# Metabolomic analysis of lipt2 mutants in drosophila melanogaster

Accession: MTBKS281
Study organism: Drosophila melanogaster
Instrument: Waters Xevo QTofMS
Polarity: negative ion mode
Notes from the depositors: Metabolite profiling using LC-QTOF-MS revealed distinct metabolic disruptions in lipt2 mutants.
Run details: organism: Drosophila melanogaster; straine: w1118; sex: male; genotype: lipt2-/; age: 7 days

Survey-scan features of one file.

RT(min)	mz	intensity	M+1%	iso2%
17.83	263.039	7.1e0	-	-
17.83	178.934	7.1e0	-	-
17.83	193.915	2.0e0	-	-
17.84	192.884	1.3e1	-	-
17.84	170.833	1.0e1	-	-
17.84	92.931	6.1e0	-	-
17.84	208.931	3.0e0	-	-
17.85	217.961	1.0e1	-	-
17.85	173.975	4.1e0	-	-
17.85	320.995	3.0e0	-	-
17.86	216.931	2.1e1	-	-
17.86	164.998	8.2e0	-	-
17.86	136.872	5.1e0	-	-
17.86	128.006	3.0e0	-	-
17.88	202.987	2.9e1	-	-
17.88	436.907	8.1e0	-	-
17.88	264.030	3.0e0	-	-
17.90	144.973	1.1e1	-	-
17.90	186.953	7.1e0	-	-
17.91	89.026	5.1e0	-	-
17.92	118.928	1.3e1	-	-
17.92	60.016	3.0e0	-	-
17.92	204.908	3.0e0	-	-
17.93	226.953	1.0e1	-	-
17.93	600.928	3.3e0	-	-
17.94	218.928	1.6e1	-	-
17.94	235.962	5.8e0	-	-
17.94	72.947	4.1e0	-	-
17.95	154.971	3.0e0	-	-
17.97	120.930	5.6e0	-	-
17.97	538.899	3.0e0	-	-
17.98	242.965	2.3e1	27	-
17.98	520.910	6.1e0	-	-
18.00	249.976	2.5e1	-	-
18.00	207.010	1.2e1	-	-
18.00	119.034	1.1e1	-	-
18.00	686.778	3.0e0	-	-
18.01	178.949	3.0e0	-	-
18.02	508.885	4.1e0	-	-
18.04	223.024	1.0e1	-	-
